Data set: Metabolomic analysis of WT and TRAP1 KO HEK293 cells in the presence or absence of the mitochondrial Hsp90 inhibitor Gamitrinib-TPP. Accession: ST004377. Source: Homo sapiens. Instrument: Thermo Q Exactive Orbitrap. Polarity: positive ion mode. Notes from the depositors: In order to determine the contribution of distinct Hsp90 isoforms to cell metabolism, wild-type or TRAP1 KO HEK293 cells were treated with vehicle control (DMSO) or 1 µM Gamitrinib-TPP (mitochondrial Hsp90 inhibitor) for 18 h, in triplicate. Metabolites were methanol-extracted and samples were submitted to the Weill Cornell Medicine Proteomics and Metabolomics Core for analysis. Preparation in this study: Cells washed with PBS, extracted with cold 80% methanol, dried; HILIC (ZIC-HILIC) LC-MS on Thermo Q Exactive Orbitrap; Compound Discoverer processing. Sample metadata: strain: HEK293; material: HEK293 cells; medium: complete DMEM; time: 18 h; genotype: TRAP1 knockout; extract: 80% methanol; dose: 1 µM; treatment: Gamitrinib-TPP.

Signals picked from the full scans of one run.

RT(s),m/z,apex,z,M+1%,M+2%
757,230.231,1.7e4,-,-,-
757,171.101,1.5e4,-,-,-
759,353.984,1.1e5,-,-,-
759,332.002,7.9e4,-,-,-
759,228.196,4.3e4,-,-,-
759,391.968,3.7e4,-,-,-
759,646.045,3.1e4,-,-,-
759,381.150,2.7e4,-,-,-
759,114.095,1.3e4,-,-,-
760,247.094,8.3e4,-,-,-
760,728.048,2.9e4,-,-,-
760,438.171,1.7e4,-,-,-
760,143.107,1.3e4,-,-,-
761,499.116,1.4e5,1,17,-
761,706.065,1.0e5,1,21,-
761,379.128,1.0e5,-,-,-
761,233.042,4.8e4,-,-,-
761,293.098,3.4e4,-,-,-
761,449.953,2.6e4,-,-,-
761,140.071,1.7e4,-,-,-
762,168.065,1.9e5,1,10,-
762,126.055,1.4e5,-,-,-
762,243.074,1.2e5,-,-,-
762,551.901,3.8e4,-,-,-
762,529.919,3.2e4,-,-,-
762,150.055,1.4e4,-,-,-
762,228.123,1.4e4,-,-,-
764,127.039,2.5e4,-,-,-
764,487.116,2.4e4,-,-,-
764,394.128,2.4e4,-,-,-
764,248.053,2.1e4,-,-,-
764,228.232,2.0e4,-,-,-
764,169.086,1.6e4,-,-,-
764,371.112,1.6e4,-,-,-
764,202.071,1.5e4,-,-,-
764,678.758,1.3e4,-,-,-
765,248.088,1.2e5,-,-,-
765,221.077,6.4e4,-,-,-
765,231.026,3.6e4,-,-,-
765,182.045,2.8e4,-,-,-
765,253.008,2.7e4,-,-,-
765,718.706,1.5e4,-,-,-
765,238.180,1.5e4,-,-,-
765,98.071,1.3e4,-,-,-
766,414.884,3.6e4,-,-,-
766,79.021,3.6e4,-,-,-
766,653.786,3.3e4,-,-,-
766,430.861,2.4e4,-,-,-
766,225.135,1.8e4,-,-,-
766,777.759,1.5e4,-,-,-
766,176.092,1.4e4,-,-,-
766,422.882,1.3e4,-,-,-
768,400.901,1.0e5,-,-,-
768,392.915,3.1e4,-,-,-
768,294.938,2.8e4,-,-,-
768,256.928,2.6e4,-,-,-
768,311.964,2.4e4,-,-,-
768,316.961,2.2e4,-,-,-
768,213.988,2.0e4,-,-,-
768,139.988,1.8e4,-,-,-
768,300.983,1.5e4,-,-,-
768,444.864,1.4e4,-,-,-
768,272.185,1.4e4,-,-,-
768,156.066,1.3e4,-,-,-
769,353.920,1.9e5,-,-,-
769,140.011,6.0e4,-,-,-
769,476.827,5.0e4,-,-,-
769,629.841,3.9e4,-,-,-
769,399.904,3.0e4,-,-,-
769,161.993,2.9e4,-,-,-
769,373.911,2.5e4,-,-,-
769,263.028,2.3e4,-,-,-
769,642.781,2.2e4,-,-,-
769,620.799,1.9e4,-,-,-
769,637.828,1.6e4,-,-,-
769,338.891,1.6e4,-,-,-
770,144.982,1.8e5,-,-,-
770,531.864,8.0e4,-,-,-
770,116.011,6.1e4,-,-,-
770,658.741,5.7e4,-,-,-
770,239.139,5.2e4,-,-,-
770,124.076,2.6e4,-,-,-
770,409.941,2.3e4,-,-,-
770,395.877,2.2e4,-,-,-
770,357.934,2.0e4,-,-,-
770,490.892,1.3e4,-,-,-
770,213.016,1.3e4,-,-,-
771,540.834,1.1e5,-,-,-
771,146.980,9.8e4,-,-,-
771,573.820,9.2e4,-,-,-
771,654.770,9.2e4,-,-,-
771,196.961,7.6e4,-,-,-
771,414.897,5.8e4,-,-,-
771,514.837,5.4e4,-,-,-
771,556.793,5.1e4,-,-,-
771,493.854,4.6e4,-,-,-
771,671.797,4.0e4,-,-,-
771,98.984,3.7e4,-,-,-
771,120.966,2.8e4,-,-,-
771,507.919,2.8e4,-,-,-
